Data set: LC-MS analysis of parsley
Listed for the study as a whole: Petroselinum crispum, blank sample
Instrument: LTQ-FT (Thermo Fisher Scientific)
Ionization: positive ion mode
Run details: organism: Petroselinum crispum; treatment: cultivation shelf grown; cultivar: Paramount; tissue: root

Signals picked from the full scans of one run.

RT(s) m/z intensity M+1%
684 458.7700 5.0e5 6
684 626.6927 4.7e5 7
684 710.6545 3.8e5 -
684 544.7296 2.8e5 -
684 794.6161 2.7e5 -
684 712.6527 2.0e5 -
684 878.5778 1.9e5 -
684 376.8067 1.7e5 -
684 880.5750 1.4e5 -
685 614.3372 1.5e5 -
685 552.9053 1.4e5 -
693 651.2091 2.3e5 -
693 265.1142 2.0e5 -
695 489.1561 2.6e5 -
697 503.1716 1.8e5 -
697 614.3717 1.4e5 -
699 665.2245 3.2e5 21
699 614.3327 2.3e5 -
701 614.3586 2.5e5 -
701 691.1505 2.2e5 -
701 552.9247 2.2e5 -
701 502.6593 1.6e5 -
703 562.9521 2.0e5 -
703 614.7399 1.7e5 -
703 586.2860 1.7e5 -
703 561.1966 1.6e5 -
703 750.2047 1.6e5 -
703 970.4581 1.5e5 96
703 747.0903 1.4e5 -
705 964.8253 2.4e5 -
705 614.3425 2.4e5 -
705 962.2459 2.1e5 -
705 552.9104 2.0e5 -
705 843.0974 1.8e5 -
705 502.6475 1.5e5 -
705 1116.5263 1.3e5 136
707 293.1453 2.1e6 10
707 585.2834 1.7e6 39
707 731.3523 5.9e5 58
707 926.1107 4.6e5 104
707 804.3870 4.5e5 64
707 877.9235 4.1e5 79
707 780.0426 2.5e5 88
707 439.2145 2.1e5 23
707 691.1356 2.1e5 -
707 147.0762 1.8e5 -
709 877.4217 9.9e5 33
709 877.7560 6.5e5 12
709 1023.4905 6.4e5 103
709 1072.1801 4.0e5 112
709 658.3178 3.1e5 57
709 614.3295 2.9e5 -
709 1169.5604 2.8e5 84
709 552.8989 2.5e5 -
709 1120.8712 2.4e5 155
709 691.1177 2.4e5 -
709 147.0759 2.4e5 -
709 517.7183 2.3e5 -
709 1023.9915 2.2e5 153
709 519.2120 2.1e5 29
709 562.0731 1.8e5 -
709 516.9747 1.8e5 -
709 1124.1137 1.7e5 -
709 1279.6144 1.7e5 -
709 502.6368 1.6e5 -
709 1120.6138 1.6e5 -
709 959.6804 1.6e5 -
709 560.3230 1.5e5 -
709 1267.6069 1.5e5 -
709 1218.2486 1.4e5 140
709 1127.6356 1.4e5 -
709 1382.1946 1.4e5 -
711 974.8015 4.4e5 120
711 878.0904 4.3e5 -
711 828.7308 3.4e5 129
711 950.4568 3.2e5 81
711 1169.8940 2.0e5 110
711 1096.5248 1.9e5 116
711 967.4185 1.8e5 -
711 677.0212 1.7e5 -
711 1206.3282 1.7e5 90
711 1242.8447 1.5e5 123
711 675.7499 1.5e5 -
711 1267.2734 1.5e5 50
711 673.2222 1.4e5 -
711 518.4641 1.3e5 -
711 1352.6476 1.3e5 -
715 614.3612 1.6e5 -
715 552.9264 1.3e5 -
721 651.2450 2.5e5 23
721 614.3348 1.7e5 -
728 490.1761 1.9e5 17
737 492.1918 3.1e5 17
737 365.1651 3.0e5 14
739 183.0863 1.6e5 9
739 183.0856 1.5e5 10
742 652.2284 1.8e6 23
742 522.2025 5.2e5 16
742 1156.3977 2.3e5 47
742 887.2644 1.3e5 39
744 543.1316 1.1e6 17
744 1047.3019 6.0e5 36
744 651.2450 5.9e5 24
744 1026.3722 2.2e5 36
744 687.2551 1.5e5 26
746 685.2390 8.5e5 23
746 525.2022 5.9e5 20
746 667.2289 2.6e5 29
747 325.1127 4.4e5 -
767 618.2347 6.5e5 20
767 489.1924 2.0e5 17
767 960.3514 1.6e5 34
767 1065.3126 1.4e5 38
768 432.2073 1.5e5 16
768 780.2879 1.3e5 27
771 276.1189 3.8e5 13
771 685.2394 3.8e5 29
771 1027.3554 2.4e5 -
773 286.0920 5.0e5 13
773 667.2287 2.1e5 -
774 487.1654 3.7e5 20
776 381.0790 8.1e5 13
776 847.2927 1.4e5 -
777 325.1125 1.6e6 11
777 649.2180 6.9e5 24
777 360.1497 6.2e5 11
777 505.1760 2.4e5 -
778 343.1233 2.4e5 -
782 458.1865 4.4e5 19
783 490.1765 1.4e5 21
793 1065.3124 1.5e5 41
796 543.1319 4.4e5 18
798 522.2026 3.4e5 18
799 702.2656 5.2e5 -
799 1044.3830 2.5e5 41
799 864.3192 1.5e5 32
805 723.1952 4.4e5 24
828 522.2025 3.5e5 18
828 543.1319 3.2e5 20
828 864.3192 2.1e5 30
833 664.1160 3.9e5 19
833 621.1870 2.2e5 21
835 263.0873 5.9e5 9
835 570.1708 4.8e5 25
835 332.1337 4.1e5 12
835 380.1660 3.8e5 11
835 738.2658 2.9e5 -
835 613.1590 2.1e5 -
835 762.2660 1.5e5 -
835 928.2712 1.4e5 32
835 964.8256 1.4e5 -
835 456.1707 1.4e5 -
835 460.2022 1.3e5 19
835 614.3228 1.3e5 -
836 502.2124 1.9e6 17
836 308.0909 9.9e5 10
836 692.2171 6.8e5 30
836 326.1444 2.6e5 -
836 514.2128 2.2e5 25
838 769.2603 2.7e5 32
838 339.0920 1.7e5 11
838 807.2171 1.3e5 25
839 423.0897 2.2e5 13
839 402.1603 1.9e5 13
874 381.0790 1.8e5 12
876 492.1741 2.0e5 17
885 360.1497 2.2e5 12
896 631.0070 1.4e5 19
906 438.9802 1.7e5 -
908 647.0747 2.0e5 22
908 409.0190 1.4e5 -
1056 470.1864 1.8e5 18
1092 522.2170 9.2e5 19
1100 698.3069 1.3e5 29
1102 358.1704 2.1e5 -
1219 308.0907 6.0e5 11
1219 570.1705 2.6e5 -
1219 664.1158 1.6e5 23
1219 490.1949 1.4e5 19
1223 631.0067 1.3e5 17
1230 332.1336 1.4e5 14
1241 472.2384 2.5e5 20
1282 514.1761 3.4e5 18
1282 742.2968 1.7e5 31
1284 402.1603 2.6e5 14
1284 470.1864 2.5e5 17
1288 338.1443 2.0e5 11
1363 358.1703 4.5e5 -
1363 698.3066 3.8e5 24
1411 472.2381 6.2e5 17
1434 552.2279 2.3e5 21
1441 522.2173 2.2e5 24
1477 472.2382 3.7e5 19
1490 481.1051 4.8e5 14
1498 821.2436 2.1e5 29
1501 358.1703 1.7e6 11
1503 698.3059 4.4e6 22
1503 605.2293 3.2e5 20
1503 473.1867 3.1e5 19
1503 878.3102 1.9e5 72
1503 719.2379 1.8e5 27
1503 708.2414 1.6e5 56
1503 1048.3797 1.4e5 79
1503 265.0919 1.3e5 12
1503 295.1024 1.3e5 11
1505 703.2639 1.4e5 26
1511 538.1271 1.6e5 18
1526 379.2697 6.2e5 19
1560 481.1047 8.0e5 14
1571 538.1263 6.2e5 17
1662 488.1606 2.6e5 17
1672 372.1859 7.0e5 11
1672 726.3383 3.8e5 26
1688 322.2122 2.8e5 15
1695 372.1859 8.7e5 12
1695 726.3379 6.9e5 28
1699 520.2384 3.3e5 23
1717 322.2120 8.7e5 15
1728 312.1286 1.8e5 13
1728 589.1969 1.7e5 22
1728 606.2233 1.4e5 22
1733 460.1806 6.3e5 20
1753 312.1287 1.4e5 10
1758 322.2120 1.3e6 15
1846 430.1915 1.5e5 16
1868 446.2227 1.9e5 18
2021 205.0963 1.7e5 18
2023 205.0969 2.7e5 11
2023 593.1969 2.6e5 33
2028 620.2077 5.8e5 27
2030 205.0971 1.8e5 -
2033 651.2386 4.1e5 29
2055 464.1757 4.9e5 17
2065 665.2281 1.8e5 28
2067 682.2546 1.8e5 -
2100 351.1773 1.4e5 15
2104 667.2431 7.4e5 26
2104 684.2698 6.1e5 28
2135 665.2282 1.3e5 29
2157 555.3174 1.9e5 27
2167 485.2223 4.1e5 18
2169 611.1604 1.9e5 27
2194 641.1706 2.3e5 28
2207 770.2709 1.5e5 33
2212 595.1645 8.5e5 25
2217 363.1910 3.3e5 17
2242 420.1859 4.6e5 15
2264 521.2012 3.8e5 25
2264 727.2071 3.4e5 30
2264 556.2386 2.9e5 27
2272 714.2814 2.4e5 28
2290 377.1452 3.6e5 15
2334 697.1604 2.5e5 29
2338 550.1765 1.6e5 23
2359 714.2600 4.1e5 32
2365 679.2217 1.2e6 29
2383 491.1903 1.8e6 23
2383 526.2278 8.1e5 21
2404 457.2177 4.8e5 19
2404 800.2816 2.9e5 32
2427 813.2074 3.0e5 34
2474 552.2278 1.3e6 20
2478 373.1127 3.7e5 16
2478 390.1393 1.3e5 15
2493 491.1758 1.3e5 23
2495 498.1968 1.3e5 25
2507 765.2231 4.3e5 34
2511 599.1966 4.1e5 26
2516 436.2176 1.6e5 18
2527 609.1445 5.4e5 26
2543 512.1760 2.0e5 21
2550 484.2751 1.5e5 24
2552 484.3015 1.5e5 24
2556 727.2071 3.8e5 29
2574 538.2279 1.1e6 24
2574 699.2805 2.7e5 39
2574 1058.4248 2.5e5 59
2574 341.1383 1.4e5 18
2576 503.1902 4.0e6 23
2576 311.1278 1.8e5 19
2582 638.2281 1.4e6 22
2602 697.1965 6.7e5 28
2612 815.2752 6.5e5 39
2613 638.2277 1.8e6 25
2629 671.2178 3.2e5 29
2629 688.2447 1.5e5 29
2631 769.3180 1.4e5 39
2690 695.1452 3.1e5 29
2700 909.3299 5.2e5 46
2702 497.1137 5.1e5 17
2702 707.2041 3.4e5 29
2702 479.1034 1.6e5 16
2702 515.1246 1.3e5 22
2704 729.1856 1.4e5 -
2706 724.2272 6.1e6 24
2706 488.1767 1.6e5 22
2709 813.2095 2.1e5 35
2717 271.0591 1.3e5 -
2719 563.2128 2.6e5 28
2724 565.1417 9.8e5 32
2726 271.0601 3.7e5 16
2728 565.1540 2.5e7 23
2731 1129.2993 4.1e6 50
2735 1129.2383 2.7e5 51
2746 563.2129 2.7e5 30
2764 1159.3153 2.0e5 59
2767 595.1643 3.8e6 22
2767 1189.3263 2.9e5 60
2769 595.1504 1.7e5 26
2791 671.2318 2.6e6 30
2791 706.2710 7.0e5 30
2792 1283.4064 2.0e5 63
2792 653.2239 1.6e5 32
2794 595.1647 6.0e6 23
2794 1189.3274 6.4e5 60
2817 651.1539 1.1e7 26
2817 1301.3072 4.4e5 66
2824 543.1712 3.0e5 24
2840 653.2232 1.7e5 34
2841 433.1125 8.5e5 17
2841 549.1753 5.2e5 28
2841 567.1862 2.2e5 29
2841 746.2662 1.8e5 37
2846 737.2291 3.5e5 32
2849 900.3789 3.4e5 42
2852 769.3187 4.5e5 35
2869 1301.3054 3.4e6 60
2871 271.0602 3.0e5 19
2874 651.1537 4.0e7 31
2876 652.1782 1.3e5 19
2903 1331.3194 3.0e5 57
2927 681.1644 1.1e7 25
2927 1361.3278 4.5e5 70
2938 693.2029 2.7e5 32
2939 679.2979 3.3e5 32
2939 731.1131 1.6e5 28
2953 524.1799 1.2e6 42
2953 1047.3557 1.3e5 53
2958 737.1538 7.0e6 26
2974 823.2295 2.9e5 42
2974 629.1715 1.5e5 32
2989 675.2647 3.4e5 34
2994 609.1813 4.2e5 26
3003 1037.2215 1.8e5 48
3005 519.1122 3.6e6 20
3007 669.2176 5.1e5 33
3007 519.1021 1.4e5 29
3022 707.2177 3.3e5 30
3041 1023.2782 1.4e5 49
3051 688.2592 1.3e6 31
3061 875.3113 1.0e6 45
3061 437.1721 3.9e5 -
3061 910.3513 2.1e5 48
3064 779.2040 1.6e5 38
3070 653.2213 4.1e6 31
3070 889.2928 2.1e5 48
3074 460.1815 1.3e5 20
3080 476.1761 2.8e5 21
3104 607.1654 2.2e5 30
3104 719.2179 1.7e5 35
3108 516.2072 2.7e5 25
3119 598.2700 2.7e5 26
3121 721.2332 3.6e5 34
3126 695.1806 8.3e5 31
3143 793.2175 2.1e5 40
3173 490.1914 4.1e5 20
3193 602.2074 2.1e5 26
3199 742.2842 3.0e5 33
3226 501.1445 6.9e5 18
3228 1136.5840 1.0e6 53
3228 957.5045 3.2e5 52
3228 1119.5593 3.0e5 70
3235 807.2339 2.7e5 38
3295 566.2521 8.1e5 27
3308 742.2838 3.3e5 29
3352 831.2330 1.4e5 48
3364 798.3036 2.2e5 36
3364 517.3016 1.7e5 28
3364 1106.5733 1.6e5 59
3399 798.3023 1.5e6 33
3399 974.5321 2.0e5 50
3464 798.3019 3.8e6 32
3487 740.2680 6.9e5 27
3511 566.2526 1.7e5 29
3514 741.2818 5.9e5 35
3521 798.3031 5.7e5 35
3553 468.2588 3.6e5 24
3556 566.2528 1.5e5 25
3558 766.3302 1.8e6 33
3568 598.2787 2.0e5 29
3574 582.2475 3.5e5 26
3576 550.2577 1.5e5 27
3599 782.3095 1.6e5 37
3615 798.3040 2.3e5 36
3619 407.2537 1.4e5 19
3621 436.2322 1.2e6 22
3623 566.2527 2.1e5 27
3624 582.2476 3.4e5 24
3624 564.2370 2.4e5 25
3625 637.2896 3.6e5 28
